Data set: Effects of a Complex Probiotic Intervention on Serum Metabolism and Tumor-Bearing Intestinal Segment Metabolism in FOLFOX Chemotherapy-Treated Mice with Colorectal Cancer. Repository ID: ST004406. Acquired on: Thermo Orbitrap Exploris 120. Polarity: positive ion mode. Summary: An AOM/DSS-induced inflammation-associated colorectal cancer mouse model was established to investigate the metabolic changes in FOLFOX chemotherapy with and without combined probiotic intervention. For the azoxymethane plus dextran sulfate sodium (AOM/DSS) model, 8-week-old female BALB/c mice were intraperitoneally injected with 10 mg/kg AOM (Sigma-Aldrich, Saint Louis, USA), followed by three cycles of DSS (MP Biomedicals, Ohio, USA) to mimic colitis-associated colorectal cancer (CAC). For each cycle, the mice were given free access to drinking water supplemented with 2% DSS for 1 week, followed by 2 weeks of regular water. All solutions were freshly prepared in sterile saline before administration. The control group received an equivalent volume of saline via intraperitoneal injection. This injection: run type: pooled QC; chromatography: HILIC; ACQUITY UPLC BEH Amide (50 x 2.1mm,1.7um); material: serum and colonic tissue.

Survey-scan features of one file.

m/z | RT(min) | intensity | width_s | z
153.063 | 2.39 | 2.4e5 | 28 | -
263.139 | 2.39 | 1.8e5 | 3 | -
248.103 | 2.39 | 1.7e5 | 8 | -
664.346 | 2.39 | 1.1e5 | 3 | -
97.076 | 2.40 | 3.3e5 | 34 | -
332.243 | 2.40 | 2.3e5 | 2 | -
158.154 | 2.40 | 1.6e5 | 24 | -
104.992 | 2.40 | 1.2e5 | 18 | -
290.178 | 2.40 | 1.2e5 | 3 | -
182.027 | 2.40 | 1.1e5 | 3 | -
270.113 | 2.40 | 6.3e4 | 3 | -
176.147 | 2.42 | 2.0e5 | 4 | -
204.087 | 2.42 | 1.7e5 | 9 | -
366.227 | 2.42 | 1.3e5 | 3 | -
154.061 | 2.42 | 1.0e5 | 4 | -
789.613 | 2.42 | 8.5e4 | 3 | -
125.107 | 2.42 | 7.9e4 | 30 | -
478.198 | 2.42 | 7.3e4 | 12 | -
117.102 | 2.42 | 6.3e4 | 25 | -
175.087 | 2.43 | 2.5e6 | 5 | 1
192.113 | 2.43 | 2.3e6 | 5 | 1
172.063 | 2.43 | 1.2e6 | 5 | -
191.095 | 2.43 | 4.2e5 | 5 | -
155.060 | 2.43 | 2.7e5 | 5 | -
146.060 | 2.43 | 1.3e5 | 7 | -
188.092 | 2.43 | 1.3e5 | 4 | -
156.068 | 2.43 | 1.2e5 | 5 | -
210.073 | 2.43 | 1.1e5 | 3 | -
222.097 | 2.43 | 9.8e4 | 7 | -
187.097 | 2.43 | 9.2e4 | 4 | -
85.029 | 2.43 | 8.9e4 | 4 | -
171.055 | 2.43 | 8.4e4 | 6 | -
141.139 | 2.43 | 8.0e4 | 30 | -
268.152 | 2.43 | 7.5e4 | 3 | -
225.207 | 2.43 | 7.4e4 | 28 | -
374.254 | 2.44 | 1.4e6 | 4 | 1
345.135 | 2.44 | 2.8e5 | 5 | 1
388.216 | 2.44 | 2.4e5 | 4 | -
326.146 | 2.44 | 2.3e5 | 3 | -
364.854 | 2.44 | 2.3e5 | 3 | -
330.227 | 2.44 | 2.0e5 | 4 | -
174.068 | 2.44 | 1.6e5 | 5 | -
100.112 | 2.44 | 1.4e5 | 31 | -
224.113 | 2.44 | 8.9e4 | 3 | -
82.053 | 2.44 | 7.1e4 | 26 | -
319.165 | 2.45 | 1.2e6 | 3 | -
146.118 | 2.45 | 5.1e5 | 4 | -
184.073 | 2.45 | 3.3e5 | 12 | -
238.093 | 2.45 | 1.9e5 | 4 | -
151.087 | 2.45 | 1.9e5 | 14 | -
263.176 | 2.45 | 1.7e5 | 10 | -
144.113 | 2.45 | 1.5e5 | 15 | -
126.055 | 2.45 | 1.4e5 | 32 | -
160.097 | 2.45 | 1.0e5 | 3 | -
276.050 | 2.45 | 8.9e4 | 3 | -
260.075 | 2.45 | 8.4e4 | 4 | -
229.155 | 2.45 | 7.6e4 | 11 | -
262.069 | 2.45 | 7.4e4 | 3 | -
94.065 | 2.45 | 7.2e4 | 5 | -
347.150 | 2.46 | 1.9e6 | 3 | 1
108.056 | 2.46 | 1.8e6 | 8 | -
603.293 | 2.46 | 1.7e6 | 3 | 1
638.330 | 2.46 | 1.6e6 | 3 | -
643.286 | 2.46 | 9.4e5 | 2 | -
83.060 | 2.46 | 7.4e5 | 34 | 1
386.200 | 2.46 | 3.5e5 | 3 | -
107.049 | 2.46 | 3.0e5 | 34 | -
263.103 | 2.46 | 2.8e5 | 3 | -
259.069 | 2.46 | 1.9e5 | 10 | -
645.302 | 2.46 | 1.7e5 | 3 | -
285.085 | 2.46 | 1.7e5 | 3 | -
288.253 | 2.46 | 1.7e5 | 4 | -
185.092 | 2.46 | 1.3e5 | 4 | -
477.275 | 2.46 | 9.0e4 | 3 | -
199.108 | 2.46 | 8.7e4 | 25 | -
105.066 | 2.46 | 8.4e4 | 20 | -
362.161 | 2.46 | 7.9e4 | 9 | -
217.107 | 2.46 | 6.0e4 | 29 | -
304.212 | 2.48 | 2.5e6 | 3 | -
266.139 | 2.48 | 5.5e5 | 3 | -
90.091 | 2.48 | 4.2e5 | 10 | -
204.123 | 2.48 | 3.5e5 | 3 | -
301.212 | 2.48 | 3.2e5 | 3 | -
166.086 | 2.48 | 2.5e5 | 5 | -
341.305 | 2.48 | 2.1e5 | 2 | -
412.209 | 2.48 | 1.2e5 | 5 | -
118.123 | 2.48 | 1.0e5 | 4 | -
155.129 | 2.48 | 9.2e4 | 29 | -
162.055 | 2.48 | 6.6e4 | 10 | -
372.238 | 2.49 | 3.0e5 | 4 | -
152.079 | 2.49 | 2.6e5 | 11 | -
187.048 | 2.49 | 2.0e5 | 17 | -
144.102 | 2.49 | 1.8e5 | 7 | -
328.212 | 2.49 | 8.0e4 | 3 | -
326.218 | 2.49 | 6.2e4 | 3 | -
337.274 | 2.50 | 7.1e5 | 2 | -
431.098 | 2.50 | 1.9e5 | 3 | -
144.982 | 2.50 | 1.6e5 | 23 | -
218.082 | 2.50 | 1.3e5 | 3 | -
120.102 | 2.50 | 7.8e4 | 8 | -
311.208 | 2.50 | 6.7e4 | 11 | -
169.037 | 2.50 | 6.7e4 | 26 | -
132.102 | 2.53 | 2.9e6 | 3 | 1
300.181 | 2.53 | 3.2e5 | 3 | -
282.191 | 2.53 | 1.3e5 | 5 | -
227.086 | 2.54 | 1.8e6 | 3 | -
243.060 | 2.54 | 1.5e6 | 3 | -
191.085 | 2.54 | 1.3e6 | 3 | 1
627.293 | 2.54 | 8.8e5 | 3 | -
645.302 | 2.54 | 5.4e5 | 3 | -
662.330 | 2.54 | 3.8e5 | 2 | -
110.071 | 2.54 | 3.7e5 | 32 | -
98.071 | 2.54 | 3.3e5 | 11 | -
89.071 | 2.54 | 2.8e5 | 13 | -
72.081 | 2.54 | 2.3e5 | 34 | -
384.184 | 2.54 | 1.5e5 | 2 | -
142.086 | 2.54 | 1.4e5 | 10 | -
130.050 | 2.54 | 1.3e5 | 5 | -
546.283 | 2.54 | 1.2e5 | 10 | -
148.039 | 2.54 | 9.9e4 | 29 | -
580.356 | 2.54 | 8.5e4 | 7 | -
238.106 | 2.54 | 7.9e4 | 4 | -
146.980 | 2.54 | 7.7e4 | 26 | -
168.077 | 2.54 | 7.0e4 | 3 | -
178.072 | 2.54 | 7.0e4 | 8 | -
232.118 | 2.54 | 6.8e4 | 21 | -
198.113 | 2.54 | 6.7e4 | 4 | -
183.113 | 2.54 | 6.6e4 | 9 | -
126.103 | 2.54 | 6.4e4 | 22 | -
643.286 | 2.55 | 3.3e6 | 3 | 1
583.325 | 2.55 | 2.4e6 | 2 | -
302.196 | 2.55 | 2.4e6 | 4 | 1
659.258 | 2.55 | 2.0e6 | 3 | 1
361.274 | 2.55 | 1.8e6 | 3 | -
601.335 | 2.55 | 1.5e6 | 2 | -
70.065 | 2.55 | 1.5e6 | 32 | 1
220.108 | 2.55 | 1.4e6 | 5 | 1
563.336 | 2.55 | 1.4e6 | 3 | -
113.071 | 2.55 | 9.4e5 | 23 | 1
244.154 | 2.55 | 7.5e5 | 3 | 1
89.035 | 2.55 | 7.5e5 | 6 | -
681.242 | 2.55 | 5.1e5 | 3 | -
665.268 | 2.55 | 4.9e5 | 3 | -
203.082 | 2.55 | 4.3e5 | 6 | -
122.081 | 2.55 | 4.1e5 | 10 | -
165.066 | 2.55 | 3.7e5 | 24 | 1
256.097 | 2.55 | 3.6e5 | 3 | 1
237.098 | 2.55 | 3.3e5 | 5 | -
218.092 | 2.55 | 2.9e5 | 10 | -
163.050 | 2.55 | 2.7e5 | 33 | -
104.071 | 2.55 | 2.6e5 | 34 | -
102.091 | 2.55 | 2.4e5 | 34 | -
166.107 | 2.55 | 2.4e5 | 3 | -
136.062 | 2.55 | 2.3e5 | 23 | -
193.097 | 2.55 | 1.9e5 | 6 | -
205.061 | 2.55 | 1.5e5 | 9 | -
84.081 | 2.55 | 1.5e5 | 24 | -
188.082 | 2.55 | 1.4e5 | 33 | -
282.145 | 2.55 | 1.4e5 | 3 | -
144.138 | 2.55 | 9.3e4 | 31 | -
254.150 | 2.55 | 9.3e4 | 3 | -
268.129 | 2.55 | 8.8e4 | 5 | -
169.170 | 2.55 | 7.7e4 | 41 | -
207.076 | 2.55 | 7.1e4 | 9 | -
106.086 | 2.55 | 7.1e4 | 16 | -
124.051 | 2.55 | 6.9e4 | 10 | -
169.097 | 2.55 | 6.2e4 | 27 | -
506.278 | 2.55 | 5.9e4 | 15 | -
141.077 | 2.55 | 5.7e4 | 12 | -
239.149 | 2.55 | 5.7e4 | 37 | -
74.071 | 2.56 | 1.1e6 | 3 | -
127.098 | 2.56 | 8.0e5 | 15 | 1
217.097 | 2.56 | 6.2e5 | 3 | 1
238.165 | 2.56 | 5.4e5 | 3 | -
360.184 | 2.56 | 3.2e5 | 3 | -
129.102 | 2.56 | 2.4e5 | 9 | -
246.134 | 2.56 | 2.2e5 | 10 | -
171.113 | 2.56 | 1.3e5 | 13 | -
139.062 | 2.56 | 9.8e4 | 30 | -
198.124 | 2.56 | 8.4e4 | 29 | -
266.151 | 2.56 | 6.6e4 | 4 | -
188.176 | 2.56 | 6.3e4 | 14 | -
158.118 | 2.57 | 2.5e6 | 3 | -
140.002 | 2.57 | 1.6e6 | 14 | -
191.081 | 2.57 | 1.3e6 | 3 | 1
192.102 | 2.57 | 1.1e6 | 3 | -
194.139 | 2.57 | 5.6e5 | 3 | -
112.062 | 2.57 | 1.8e5 | 5 | -
231.091 | 2.57 | 1.3e5 | 3 | -
200.128 | 2.57 | 1.0e5 | 4 | -
786.384 | 2.57 | 8.1e4 | 3 | -
189.160 | 2.57 | 6.2e4 | 10 | -
304.061 | 2.57 | 6.2e4 | 3 | -
597.304 | 2.59 | 2.7e6 | 3 | 1
175.119 | 2.59 | 1.4e6 | 3 | -
619.286 | 2.59 | 1.0e6 | 3 | 1
277.089 | 2.59 | 6.2e5 | 3 | -
614.330 | 2.59 | 6.0e5 | 3 | -
103.054 | 2.59 | 5.4e5 | 3 | -
635.259 | 2.59 | 4.2e5 | 3 | -
260.053 | 2.59 | 3.5e5 | 3 | -
322.055 | 2.59 | 3.2e5 | 3 | -
149.060 | 2.59 | 3.2e5 | 3 | -
484.364 | 2.59 | 2.5e5 | 3 | -
375.099 | 2.59 | 2.4e5 | 5 | -
359.125 | 2.59 | 2.3e5 | 5 | -
233.152 | 2.59 | 2.0e5 | 2 | -
358.208 | 2.59 | 2.0e5 | 3 | -
254.136 | 2.59 | 1.8e5 | 2 | -
176.071 | 2.59 | 1.6e5 | 9 | -
229.038 | 2.59 | 1.4e5 | 3 | -
302.064 | 2.59 | 1.3e5 | 3 | -
167.083 | 2.59 | 1.3e5 | 6 | -
111.016 | 2.59 | 1.2e5 | 2 | -
156.077 | 2.59 | 1.2e5 | 7 | -
402.098 | 2.59 | 1.1e5 | 4 | -
446.136 | 2.59 | 1.1e5 | 4 | -
306.081 | 2.59 | 1.0e5 | 3 | -
118.065 | 2.59 | 8.9e4 | 8 | -
307.044 | 2.59 | 8.0e4 | 3 | -
386.124 | 2.59 | 7.2e4 | 3 | -
345.087 | 2.60 | 1.5e6 | 3 | 1
369.112 | 2.60 | 5.9e5 | 3 | -
555.293 | 2.60 | 5.3e5 | 3 | -
264.054 | 2.60 | 4.5e5 | 3 | -
210.050 | 2.60 | 4.4e5 | 3 | -
104.099 | 2.60 | 3.6e5 | 10 | -
131.049 | 2.60 | 2.4e5 | 3 | -
245.060 | 2.60 | 2.2e5 | 4 | -
248.077 | 2.60 | 1.9e5 | 3 | -
282.027 | 2.60 | 1.8e5 | 3 | -
286.036 | 2.60 | 1.4e5 | 3 | -
226.024 | 2.60 | 1.2e5 | 3 | -
289.011 | 2.60 | 1.2e5 | 3 | -
213.064 | 2.60 | 1.0e5 | 3 | -
113.163 | 2.60 | 8.2e4 | 5 | -
686.201 | 2.60 | 7.8e4 | 13 | -
570.283 | 2.60 | 7.5e4 | 4 | -
284.022 | 2.60 | 6.1e4 | 4 | -
261.217 | 2.61 | 5.8e5 | 3 | -
584.473 | 2.61 | 1.4e5 | 14 | 1
549.175 | 2.61 | 1.1e5 | 4 | -
270.202 | 2.62 | 1.9e6 | 3 | 1
335.128 | 2.62 | 3.9e5 | 3 | -
249.061 | 2.62 | 2.5e5 | 3 | -
303.065 | 2.62 | 1.1e5 | 3 | -
282.222 | 2.62 | 6.5e4 | 37 | -
515.191 | 2.62 | 6.3e4 | 6 | -
571.460 | 2.62 | 6.0e4 | 7 | -
105.104 | 2.63 | 8.7e5 | 7 | -
207.207 | 2.63 | 4.9e5 | 3 | -
170.060 | 2.63 | 3.6e5 | 3 | -
146.060 | 2.63 | 3.2e5 | 3 | -
342.170 | 2.63 | 2.5e5 | 3 | -
374.139 | 2.63 | 1.6e5 | 3 | -
358.036 | 2.63 | 1.1e5 | 2 | -
319.153 | 2.63 | 9.3e4 | 3 | -
144.081 | 2.63 | 8.4e4 | 3 | -
265.035 | 2.63 | 7.5e4 | 4 | -
612.183 | 2.63 | 6.4e4 | 39 | -
758.222 | 2.63 | 6.1e4 | 37 | -
615.487 | 2.63 | 5.9e4 | 10 | -
357.109 | 2.63 | 5.9e4 | 7 | -
481.232 | 2.63 | 5.7e4 | 5 | -
198.974 | 2.64 | 5.8e5 | 3 | -
155.010 | 2.64 | 4.6e5 | 3 | -
248.043 | 2.64 | 2.1e5 | 4 | -
345.188 | 2.64 | 2.1e5 | 3 | -
214.948 | 2.64 | 1.7e5 | 3 | -
176.992 | 2.64 | 9.9e4 | 3 | -
232.103 | 2.64 | 8.8e4 | 4 | -
147.117 | 2.64 | 8.5e4 | 9 | -
481.207 | 2.64 | 6.3e4 | 3 | -
702.536 | 2.64 | 6.2e4 | 12 | -
468.389 | 2.64 | 5.7e4 | 33 | -
242.100 | 2.65 | 3.6e5 | 4 | -
167.048 | 2.65 | 3.1e5 | 5 | -
476.277 | 2.65 | 1.0e5 | 10 | -
233.089 | 2.65 | 8.4e4 | 6 | -
1056.298 | 2.65 | 8.2e4 | 3 | -
321.112 | 2.65 | 6.6e4 | 3 | -
483.250 | 2.65 | 5.9e4 | 6 | -
273.121 | 2.66 | 3.4e6 | 3 | 1
220.118 | 2.66 | 2.5e6 | 3 | 1
247.201 | 2.66 | 2.3e6 | 3 | 1
230.242 | 2.66 | 1.6e6 | 3 | 1
261.181 | 2.66 | 1.3e6 | 3 | -
244.221 | 2.66 | 1.2e6 | 3 | 1
104.113 | 2.66 | 9.0e5 | 6 | -
216.054 | 2.66 | 8.1e5 | 3 | -
222.183 | 2.66 | 3.5e5 | 3 | -
209.092 | 2.66 | 3.5e5 | 6 | -
104.118 | 2.66 | 2.8e5 | 5 | -
202.107 | 2.66 | 2.1e5 | 3 | -
200.077 | 2.66 | 1.9e5 | 3 | -
236.162 | 2.66 | 1.8e5 | 3 | -
184.097 | 2.66 | 1.1e5 | 4 | -
165.098 | 2.66 | 1.0e5 | 4 | -
331.203 | 2.66 | 7.1e4 | 3 | -
264.082 | 2.66 | 6.4e4 | 3 | -
266.203 | 2.68 | 1.1e6 | 3 | 1
283.163 | 2.68 | 6.4e5 | 3 | -
619.287 | 2.68 | 2.9e5 | 2 | -
148.114 | 2.68 | 2.6e5 | 11 | -
282.177 | 2.68 | 1.9e5 | 3 | -
202.155 | 2.68 | 1.8e5 | 4 | -
149.124 | 2.68 | 1.6e5 | 3 | -
182.058 | 2.68 | 1.1e5 | 3 | -
319.198 | 2.68 | 9.8e4 | 3 | -
192.065 | 2.68 | 8.7e4 | 6 | -
191.150 | 2.68 | 8.3e4 | 4 | -
234.027 | 2.68 | 8.1e4 | 3 | -
247.176 | 2.69 | 4.1e5 | 3 | -
338.149 | 2.69 | 3.6e5 | 3 | 1
459.250 | 2.69 | 1.7e5 | 9 | -
234.127 | 2.69 | 1.0e5 | 3 | -
307.122 | 2.69 | 8.6e4 | 4 | -
300.202 | 2.69 | 5.7e4 | 4 | -
292.198 | 2.70 | 2.7e5 | 3 | -
452.277 | 2.70 | 1.3e5 | 8 | -
166.051 | 2.70 | 1.0e5 | 13 | -
337.187 | 2.70 | 9.1e4 | 3 | -
457.233 | 2.70 | 8.0e4 | 6 | -
176.139 | 2.71 | 6.6e5 | 8 | 1
183.062 | 2.71 | 3.5e5 | 4 | -
244.177 | 2.71 | 2.9e5 | 4 | -
417.240 | 2.71 | 2.3e5 | 9 | 1
194.139 | 2.71 | 1.5e5 | 3 | -
180.978 | 2.71 | 1.5e5 | 8 | -
435.250 | 2.71 | 1.4e5 | 10 | 1
157.975 | 2.71 | 9.3e4 | 14 | -
107.967 | 2.71 | 6.3e4 | 4 | -
202.119 | 2.72 | 1.0e6 | 7 | 1
124.024 | 2.72 | 2.2e5 | 23 | -
213.063 | 2.72 | 2.0e5 | 6 | -
116.107 | 2.72 | 1.5e5 | 4 | -
200.997 | 2.72 | 1.5e5 | 22 | -
182.075 | 2.72 | 1.4e5 | 6 | -
229.037 | 2.72 | 1.4e5 | 4 | -
279.134 | 2.72 | 1.3e5 | 3 | -
221.018 | 2.72 | 1.2e5 | 4 | -
288.180 | 2.72 | 1.2e5 | 3 | -
255.119 | 2.72 | 8.1e4 | 10 | -
205.044 | 2.72 | 7.7e4 | 5 | -
236.074 | 2.72 | 7.4e4 | 4 | -
159.113 | 2.72 | 7.2e4 | 7 | -
104.992 | 2.72 | 7.1e4 | 7 | -
140.002 | 2.73 | 2.3e6 | 23 | 1
178.086 | 2.73 | 1.3e6 | 3 | 1
230.070 | 2.73 | 5.2e5 | 4 | 1
132.108 | 2.73 | 4.2e5 | 4 | -
98.975 | 2.73 | 4.0e5 | 23 | -
342.170 | 2.73 | 3.5e5 | 3 | -
142.035 | 2.73 | 3.0e5 | 23 | -
132.107 | 2.73 | 2.9e5 | 6 | -
223.084 | 2.73 | 2.8e5 | 6 | -
134.106 | 2.73 | 2.5e5 | 4 | -
214.092 | 2.73 | 2.1e5 | 4 | -
132.112 | 2.73 | 2.1e5 | 3 | -
301.143 | 2.73 | 1.6e5 | 3 | -
199.101 | 2.73 | 1.6e5 | 6 | -
271.096 | 2.73 | 1.4e5 | 9 | -
252.102 | 2.73 | 1.4e5 | 3 | -
252.052 | 2.73 | 1.3e5 | 4 | -
176.066 | 2.73 | 1.1e5 | 5 | -
80.049 | 2.73 | 1.1e5 | 6 | -
250.038 | 2.73 | 1.0e5 | 3 | -
87.094 | 2.73 | 1.0e5 | 4 | -
152.079 | 2.73 | 1.0e5 | 4 | -
107.049 | 2.73 | 1.0e5 | 11 | -
229.086 | 2.73 | 9.5e4 | 4 | -
337.142 | 2.73 | 7.5e4 | 3 | -
131.082 | 2.73 | 7.4e4 | 8 | -
566.345 | 2.73 | 7.4e4 | 4 | -
288.253 | 2.73 | 7.2e4 | 3 | -
130.086 | 2.74 | 2.1e6 | 7 | 1
152.071 | 2.74 | 6.8e5 | 3 | -
260.074 | 2.74 | 4.4e5 | 6 | -
394.114 | 2.74 | 4.0e5 | 3 | -
132.097 | 2.74 | 3.7e5 | 4 | -
176.071 | 2.74 | 2.4e5 | 10 | -
223.108 | 2.74 | 2.4e5 | 4 | -
260.053 | 2.74 | 1.5e5 | 5 | -
132.110 | 2.74 | 1.4e5 | 10 | -
353.088 | 2.74 | 1.2e5 | 3 | -
116.986 | 2.74 | 1.0e5 | 15 | -
172.097 | 2.74 | 9.4e4 | 9 | -
371.099 | 2.74 | 8.2e4 | 3 | -
243.053 | 2.74 | 7.1e4 | 4 | -
150.112 | 2.76 | 1.4e6 | 3 | -
181.028 | 2.76 | 1.1e6 | 15 | 1
165.051 | 2.76 | 9.2e5 | 17 | -
158.012 | 2.76 | 6.3e5 | 16 | -
108.056 | 2.76 | 4.8e5 | 14 | -
411.050 | 2.76 | 4.4e5 | 3 | -
427.024 | 2.76 | 3.4e5 | 3 | -
533.151 | 2.76 | 2.6e5 | 4 | -
268.129 | 2.76 | 1.9e5 | 3 | -
158.129 | 2.76 | 1.8e5 | 22 | -
186.112 | 2.76 | 1.7e5 | 4 | -
